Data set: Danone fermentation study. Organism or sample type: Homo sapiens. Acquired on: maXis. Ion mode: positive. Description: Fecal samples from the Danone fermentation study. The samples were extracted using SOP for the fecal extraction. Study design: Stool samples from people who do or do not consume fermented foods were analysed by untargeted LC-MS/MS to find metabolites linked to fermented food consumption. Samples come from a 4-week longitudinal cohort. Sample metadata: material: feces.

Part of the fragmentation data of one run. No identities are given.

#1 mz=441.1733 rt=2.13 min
441.175  100; 433.996  11; 421.255  9; 415.690  7; 381.124  9;
379.029  9; 324.144  10; 317.101  7; 315.079  7; 295.049  12;
291.125  7; 268.088  10; 259.959  8; 246.081  8; 241.196  8;
241.010  8; 237.049  11; 232.938  9; 217.114  7; 215.024  12;
207.057  10; 164.152  10; 163.027  10; 161.018  11; 160.987  7;
147.034  13; 137.060  11; 115.954  9

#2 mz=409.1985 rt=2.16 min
409.201  100; 407.492  15; 407.184  7; 392.135  8; 391.195  20;
370.171  9; 365.131  7; 324.065  8; 321.128  10; 316.991  10;
310.916  7; 291.193  8; 287.047  12; 266.103  8; 263.065  7;
262.078  10; 239.101  10; 211.003  8; 201.048  7; 196.057  8;
188.075  10; 184.060  9; 181.086  7; 168.098  8; 166.999  9;
163.075  9; 154.117  7; 135.086  7

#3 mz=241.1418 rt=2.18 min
241.143  100; 234.076  5; 224.130  7; 223.176  13; 209.050  5;
207.061  5; 202.023  10; 199.067  5; 199.009  7; 191.072  4;
184.131  5; 181.083  4; 177.088  5; 175.031  5; 173.001  7;
167.108  5; 165.059  7; 150.987  7; 137.061  6; 126.058  8;
111.082  6; 107.077  7; 106.031  6; 105.032  10; 99.043  7;
95.048  6; 84.956  6; 83.087  5

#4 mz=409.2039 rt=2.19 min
409.207  100; 407.187  11; 392.219  6; 391.196  54; 384.167  6;
374.139  9; 371.205  6; 367.398  7; 366.094  7; 363.220  7;
363.143  6; 356.081  7; 346.975  8; 343.146  6; 337.105  6;
337.070  6; 324.013  7; 317.014  6; 293.169  6; 289.961  7;
269.023  6; 241.043  6; 211.155  7; 207.107  5; 202.008  8;
178.123  8; 166.058  9; 158.097  8

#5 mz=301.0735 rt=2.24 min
301.076  100; 299.199  9; 299.139  27; 287.998  9; 283.081  7;
283.012  8; 282.098  9; 277.020  11; 268.096  9; 265.064  10;
261.062  8; 255.881  10; 254.998  16; 237.942  10; 225.040  19;
200.015  8; 198.937  8; 193.102  7; 191.039  9; 184.955  7;
161.096  7; 145.064  7; 134.083  7; 131.083  8; 123.050  12;
120.093  8; 89.023  9; 83.048  10

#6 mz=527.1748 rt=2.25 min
527.177  100; 509.510  5; 466.178  6; 465.159  4; 425.084  4;
388.202  5; 380.995  4; 374.101  5; 366.440  4; 365.133  4;
337.106  14; 329.081  7; 321.144  4; 302.051  5; 295.995  5;
281.085  4; 265.116  4; 253.134  5; 237.050  5; 233.018  4;
224.068  4; 220.071  5; 214.943  4; 189.053  5; 182.077  4;
127.037  5; 125.062  5; 104.042  4

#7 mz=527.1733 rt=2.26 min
527.169  100; 501.493  6; 474.297  7; 465.167  6; 427.144  7;
413.053  6; 375.077  9; 365.144  11; 355.153  6; 337.104  12;
335.202  8; 329.666  7; 329.089  13; 323.860  6; 314.905  6;
312.102  6; 287.966  6; 284.135  7; 245.033  6; 222.081  7;
213.164  8; 195.136  7; 185.070  6; 181.082  6; 166.063  6;
151.049  6; 145.088  6; 140.045  6

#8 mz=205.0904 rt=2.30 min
205.089  100; 183.077  12; 181.011  4; 163.944  5; 163.013  4;
162.061  7; 161.065  9; 161.013  6; 159.068  6; 149.092  6;
126.045  5; 116.041  8; 109.065  10; 105.034  14

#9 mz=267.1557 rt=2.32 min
267.157  100; 265.144  6; 258.075  10; 249.115  35; 238.996  8;
238.106  6; 235.010  6; 222.072  5; 220.920  7; 215.019  25;
214.042  7; 209.116  8; 207.102  8; 205.099  6; 202.989  6;
193.074  6; 189.097  6; 180.077  6; 172.904  5; 162.063  8;
161.090  5; 159.082  7; 157.104  6; 151.069  6; 149.078  8;
135.073  6; 113.098  8; 83.085  10

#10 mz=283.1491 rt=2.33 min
283.151  100; 281.138  12; 276.993  2; 274.053  2; 266.257  2;
266.119  2; 265.143  13; 265.107  2; 263.088  3; 262.100  3;
255.944  2; 253.015  2; 240.997  2; 230.170  2; 223.095  2;
216.968  2; 205.123  2; 200.056  2; 189.098  2; 187.071  2;
166.129  2; 148.129  2; 136.050  2; 135.120  2; 128.055  2;
101.058  2; 99.043  2; 83.085  2

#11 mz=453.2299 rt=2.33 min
453.234  100; 451.212  6; 435.220  25; 409.162  8; 391.919  6;
364.208  7; 357.390  5; 338.658  7; 337.101  5; 337.059  6;
291.128  5; 283.054  6; 269.209  8; 254.139  5; 248.090  6;
239.902  6; 239.120  5; 237.995  5; 216.055  5; 216.024  8;
202.078  5; 197.011  6; 196.033  6; 182.080  5; 161.017  5;
149.060  9; 136.077  9; 86.102  8

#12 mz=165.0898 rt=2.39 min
165.088  100; 163.016  8; 162.005  6; 161.014  11; 147.079  5;
147.036  6; 142.973  5; 133.047  5; 124.065  7; 123.066  12;
109.053  14

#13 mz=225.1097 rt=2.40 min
225.112  100; 223.026  7; 215.070  7; 211.102  5; 207.103  5;
207.042  7; 198.146  7; 196.909  7; 191.022  5; 189.125  5;
189.014  6; 187.005  5; 180.097  5; 180.070  6; 179.102  5;
172.115  5; 165.088  9; 163.107  5; 161.135  4; 154.979  5;
151.078  5; 135.059  5; 134.912  7; 131.077  5; 124.081  5;
123.081  5; 119.089  11; 105.034  10

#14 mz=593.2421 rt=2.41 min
593.244  100; 529.051  6; 469.061  8; 464.032  5; 458.160  6;
447.183  8; 366.147  7; 365.141  9; 349.109  9; 338.108  15;
337.104  33; 335.139  5; 329.102  5; 323.253  5; 293.089  6;
285.128  8; 284.164  6; 283.149  30; 283.114  6; 281.135  44;
280.165  5; 267.162  11; 263.149  6; 251.126  10; 178.953  5;
177.099  5; 167.069  5; 167.026  5

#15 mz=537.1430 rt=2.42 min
390.094  21; 389.090  90; 373.072  4; 372.087  19; 371.081  60;
337.101  8; 260.052  4; 259.050  15; 242.042  11; 241.038  100;
224.032  8; 223.028  66; 205.018  31; 187.004  13; 149.060  6

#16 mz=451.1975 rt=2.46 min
435.220  65; 377.241  57; 360.118  61; 348.162  57; 347.177  89;
326.052  54; 304.094  100; 304.074  67; 295.070  54; 287.024  72;
265.068  67; 244.045  59; 239.127  91; 239.014  76; 235.097  63;
229.107  54; 219.013  52; 181.084  67; 181.049  67; 168.077  57;
167.189  57; 154.939  74; 151.144  61; 129.071  72; 126.027  85;
112.986  72; 105.034  57; 98.067  54

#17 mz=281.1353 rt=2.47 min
281.136  100; 279.116  12; 263.170  11; 258.926  11; 252.127  8;
247.117  11; 241.120  12; 231.051  8; 225.107  8; 223.084  8;
221.115  8; 213.082  10; 213.006  11; 211.010  13; 204.999  10;
193.163  8; 191.072  10; 190.047  8; 181.052  8; 180.981  8;
178.077  10; 171.072  10; 166.096  8; 135.005  8; 109.100  8;
105.033  8; 96.016  8; 84.081  8

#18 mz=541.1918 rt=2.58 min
541.189  100; 523.274  21; 519.008  9; 510.002  6; 508.001  8;
507.495  28; 498.990  14; 498.493  14; 489.492  5; 479.184  6;
454.287  6; 451.497  8; 441.295  5; 413.188  6; 413.100  5;
403.659  6; 395.486  6; 372.992  5; 341.133  5; 338.123  5;
337.108  22; 285.018  5; 283.125  5; 267.167  5; 195.100  6;
193.098  5; 125.057  5; 82.944  5

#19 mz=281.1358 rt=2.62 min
281.135  100; 279.126  2; 272.112  3; 269.057  3; 259.081  3;
251.127  3; 249.167  3; 245.139  3; 223.060  2; 221.039  3;
214.924  2; 209.086  2; 209.035  2; 201.011  2; 199.065  2;
190.171  2; 181.141  2; 180.787  3; 178.996  2; 177.098  2;
171.010  2; 165.091  4; 164.070  3; 139.037  6; 119.086  3;
105.032  3; 99.044  2; 77.039  2

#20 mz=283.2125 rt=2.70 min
283.214  100; 281.122  5; 265.144  9; 251.124  7; 249.158  3;
247.244  5; 233.042  3; 225.109  6; 216.035  6; 215.066  4;
215.019  11; 197.017  4; 170.086  4; 168.065  5; 167.068  7;
160.989  5; 150.070  6; 149.059  4; 143.068  4; 137.091  4;
128.061  4; 123.043  27; 119.089  8; 114.027  4; 112.087  45;
109.022  4; 83.083  4; 80.025  7

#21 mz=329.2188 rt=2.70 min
329.221  61; 327.173  12; 327.141  11; 311.137  7; 309.136  6;
287.068  8; 285.131  6; 285.108  8; 279.149  6; 257.004  6;
239.098  7; 237.083  12; 231.075  6; 224.138  6; 220.001  7;
179.003  7; 175.116  9; 165.056  8; 159.112  6; 155.108  18;
151.079  12; 149.059  100; 137.099  8; 133.059  6; 127.141  7;
122.034  6; 119.084  6; 109.095  6

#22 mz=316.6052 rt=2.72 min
150.064  14; 149.059  100; 105.033  12

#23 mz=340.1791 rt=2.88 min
340.181  100; 338.181  10; 338.110  55; 338.063  4; 337.099  6;
321.217  4; 318.083  3; 308.146  3; 298.106  4; 297.164  3;
293.087  3; 279.130  3; 278.072  5; 254.157  3; 217.985  3;
214.059  3; 212.999  3; 180.058  3; 164.074  3; 163.075  25;
162.920  3; 136.077  3; 134.092  3; 129.053  3; 121.009  3;
116.952  3; 116.065  3; 105.033  11

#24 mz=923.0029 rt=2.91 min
923.014  100; 808.005  3; 790.998  8; 789.989  50; 678.978  7;
677.979  42; 675.979  4; 657.969  6; 565.963  17; 563.968  4;
545.953  6; 453.948  6; 451.955  4; 433.942  9; 431.945  5;
342.919  3; 341.934  4; 339.939  4; 321.929  16; 319.934  7;
299.928  4; 268.924  3; 256.967  3; 250.913  5; 248.917  3;
247.933  16; 245.938  5; 229.925  4

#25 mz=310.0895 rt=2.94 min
308.196  51; 295.089  72; 253.070  51; 249.073  70; 247.070  52;
246.858  44; 246.156  61; 245.040  82; 244.084  48; 242.004  69;
237.063  56; 212.982  43; 202.084  100; 193.074  61; 189.110  70;
184.050  49; 177.130  43; 166.129  44; 163.126  51; 163.074  44;
156.055  43; 149.063  48; 143.083  43; 130.040  43; 111.119  61;
105.034  92; 100.045  44; 95.050  89

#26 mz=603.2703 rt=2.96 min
433.173  6; 417.171  5; 416.168  27; 415.164  100; 263.080  46;
245.070  28; 227.059  14

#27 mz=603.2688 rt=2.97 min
433.176  4; 417.173  4; 416.172  21; 415.164  100; 263.081  42;
245.071  30; 227.059  9

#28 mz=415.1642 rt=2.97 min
415.162  98; 399.113  6; 375.228  6; 374.692  6; 349.191  6;
334.104  6; 333.808  8; 266.307  7; 264.082  11; 263.080  100;
246.077  13; 245.070  90; 238.998  6; 229.044  6; 227.058  28;
222.131  6; 209.050  10; 207.055  9; 200.111  6; 191.114  7;
189.045  10; 183.112  6; 181.052  9; 171.031  6; 154.941  6;
145.067  7; 131.090  7; 87.043  6

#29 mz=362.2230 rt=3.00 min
360.241  14; 351.182  8; 346.160  8; 343.036  8; 335.035  8;
327.210  12; 268.093  17; 258.023  8; 251.075  7; 245.019  7;
239.153  7; 221.136  8; 199.122  12; 181.996  7; 181.076  8;
177.114  45; 177.009  8; 173.076  8; 166.079  7; 163.074  69;
155.099  20; 133.085  100; 128.084  8; 124.082  24; 105.036  14;
102.070  11; 89.060  92; 80.055  26

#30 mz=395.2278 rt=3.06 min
395.224  21; 337.110  13; 272.144  15; 260.115  16; 236.055  14;
232.129  46; 222.140  14; 221.136  21; 218.117  12; 215.918  12;
210.112  22; 208.143  11; 206.118  11; 199.131  17; 188.102  39;
177.112  42; 175.100  11; 168.143  12; 166.092  35; 161.099  11;
144.074  37; 134.084  19; 133.087  82; 124.079  15; 122.065  15;
90.061  15; 89.059  100; 80.056  12

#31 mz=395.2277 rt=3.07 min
393.194  20; 388.132  9; 385.753  11; 384.746  10; 379.227  8;
377.198  10; 351.214  9; 310.096  8; 307.112  8; 270.117  8;
267.058  9; 232.132  17; 221.138  14; 209.116  8; 189.106  9;
188.104  58; 187.031  9; 177.112  24; 168.102  9; 166.094  15;
155.101  11; 144.077  67; 135.099  8; 133.085  86; 130.993  9;
107.073  8; 90.067  8; 89.058  100

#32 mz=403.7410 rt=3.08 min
395.229  62; 383.190  26; 383.069  28; 375.143  29; 365.094  30;
351.194  33; 310.097  25; 300.891  39; 293.170  50; 288.135  40;
259.163  45; 254.146  90; 244.157  25; 235.091  28; 233.116  34;
232.129  70; 223.130  47; 210.091  36; 185.078  38; 166.092  38;
157.003  27; 149.057  27; 139.052  46; 133.086  74; 122.130  34;
117.082  34; 89.060  100; 80.054  31

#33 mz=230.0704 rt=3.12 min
230.071  100; 225.066  6; 215.023  39; 212.100  3; 207.055  7;
197.012  22; 181.039  9; 179.001  14; 163.029  7; 160.991  5;
150.063  13; 149.059  20; 106.037  8; 105.033  54

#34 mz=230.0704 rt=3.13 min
230.070  100; 225.064  6; 216.024  3; 215.023  39; 212.101  3;
207.053  5; 197.013  24; 181.037  7; 179.002  8; 163.027  7;
160.992  5; 150.063  16; 149.060  15; 106.036  6; 105.034  56;
95.049  2

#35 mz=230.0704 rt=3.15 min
230.071  100; 225.064  7; 216.025  2; 215.023  37; 212.102  2;
207.053  6; 198.017  2; 197.012  16; 181.040  5; 179.002  9;
163.027  4; 160.991  5; 150.062  12; 149.060  15; 145.016  3;
106.037  5; 105.033  52

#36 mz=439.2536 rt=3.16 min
233.078  100; 133.087  11; 89.059  11

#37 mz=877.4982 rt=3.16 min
877.501  100; 875.257  3; 874.536  2; 873.568  1; 856.512  3;
685.716  2; 667.159  1; 665.164  2; 663.069  2; 660.694  1;
620.753  1; 567.160  2; 546.143  3; 530.545  1; 528.181  2;
482.667  2; 460.040  1; 379.978  2; 299.081  1; 287.059  3;
271.177  1; 262.971  1; 250.067  2; 237.076  2; 207.115  2;
180.102  1; 179.009  2; 133.088  3

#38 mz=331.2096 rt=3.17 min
331.209  100; 329.193  8; 312.206  2; 230.071  3; 215.027  4;
150.063  8; 149.060  49; 109.842  2; 105.030  2

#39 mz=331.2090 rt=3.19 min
331.208  100; 329.196  15; 230.071  10; 150.063  4; 149.060  87;
131.086  4; 105.034  9

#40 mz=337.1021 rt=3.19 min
337.105  100; 335.191  2; 327.213  1; 313.059  1; 296.141  1;
295.040  1; 285.065  3; 280.153  1; 249.088  1; 243.104  1;
233.082  1; 233.032  1; 232.060  2; 231.075  1; 230.071  13;
225.060  2; 222.146  1; 217.074  1; 215.022  3; 211.093  1;
206.089  1; 205.016  1; 197.011  2; 194.066  1; 179.001  1;
107.049  1; 105.032  3; 83.086  1

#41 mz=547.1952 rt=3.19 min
338.109  21; 337.104  100; 233.079  10

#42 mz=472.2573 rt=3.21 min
472.260  100; 470.258  3; 469.757  15; 469.249  18; 469.212  5;
462.261  4; 461.774  8; 461.273  11; 359.096  4; 320.190  3;
276.154  6; 271.128  3; 267.058  3; 265.140  8; 263.128  5;
261.112  5; 254.143  4; 233.076  6; 232.128  5; 210.121  3;
194.114  3; 191.107  3; 177.111  7; 166.091  7; 152.849  3;
144.077  4; 134.089  3; 133.084  13

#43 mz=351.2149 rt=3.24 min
351.214  100; 349.202  8; 349.173  7; 333.204  15; 333.159  5;
331.049  8; 325.130  6; 299.156  5; 295.229  5; 294.177  7;
294.039  5; 287.200  6; 286.066  5; 277.102  6; 260.075  5;
256.052  5; 237.114  6; 235.095  14; 229.013  7; 226.988  6;
218.093  6; 208.169  5; 205.107  5; 202.126  6; 168.075  5;
152.072  5; 139.048  7; 105.040  5

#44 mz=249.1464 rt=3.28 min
249.149  100; 243.056  8; 238.041  6; 233.032  4; 227.060  8;
224.042  10; 223.049  5; 221.051  6; 220.093  8; 215.020  9;
214.943  5; 209.072  10; 203.031  6; 193.106  6; 185.083  7;
184.078  12; 178.999  8; 173.001  5; 161.096  6; 148.066  7;
136.936  4; 126.025  5; 124.076  8; 119.083  5; 111.043  5;
106.035  9; 105.034  6; 83.085  7

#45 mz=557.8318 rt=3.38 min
557.837  100; 555.346  20; 549.818  48; 549.318  62; 481.501  16;
470.279  12; 465.678  15; 365.034  18; 353.254  13; 305.169  13;
283.180  13; 277.093  17; 276.161  32; 266.100  16; 254.145  12;
232.130  29; 221.137  18; 210.113  27; 179.003  15; 177.111  16;
149.065  12; 146.091  15; 134.100  14; 134.078  12; 133.088  46;
102.066  13; 89.059  80; 87.040  14

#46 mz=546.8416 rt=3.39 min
526.995  4; 338.110  14; 337.105  100; 233.078  11; 133.087  11;
89.060  15

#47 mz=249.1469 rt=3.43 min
249.146  100; 246.166  3; 238.289  4; 234.070  7; 233.063  4;
215.136  3; 215.019  10; 208.078  4; 207.933  6; 205.885  3;
205.119  5; 203.073  3; 189.129  5; 180.065  5; 169.092  4;
164.107  3; 163.030  4; 158.998  3; 158.068  3; 152.075  4;
150.085  4; 133.970  3; 109.100  3; 96.017  4; 95.087  4

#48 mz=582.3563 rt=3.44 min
580.351  13; 579.833  10; 571.330  12; 545.197  9; 494.168  8;
489.116  8; 418.147  9; 365.139  12; 337.101  14; 267.154  22;
243.156  25; 221.138  61; 199.126  43; 192.099  9; 177.114  80;
175.101  11; 164.103  14; 155.098  16; 146.100  13; 133.085  96;
131.069  12; 124.079  16; 117.094  11; 102.068  11; 98.978  8;
89.059  100; 87.043  28; 80.055  11

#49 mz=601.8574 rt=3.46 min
601.851  63; 599.386  32; 599.285  25; 590.861  30; 573.208  26;
460.209  30; 452.172  25; 420.760  25; 415.429  27; 385.079  40;
350.982  29; 338.127  57; 337.102  52; 295.701  25; 265.158  62;
243.150  36; 232.131  48; 219.103  26; 188.879  29; 177.113  77;
175.096  36; 159.108  45; 142.092  28; 133.086  100; 132.078  28;
131.071  26; 90.066  34; 89.060  89

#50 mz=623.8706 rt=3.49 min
623.874  70; 622.027  100; 621.315  16; 615.359  44; 613.251  11;
612.868  12; 529.323  11; 469.214  15; 468.246  10; 413.278  11;
393.964  11; 344.170  15; 337.103  29; 325.035  11; 320.168  11;
309.176  23; 303.176  14; 254.144  12; 251.957  11; 235.185  10;
208.157  17; 185.141  12; 177.117  38; 175.080  11; 133.087  71;
130.052  10; 124.080  19; 89.061  49

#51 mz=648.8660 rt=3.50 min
648.866  24; 646.888  5; 646.387  7; 645.886  11; 338.104  12;
337.105  100
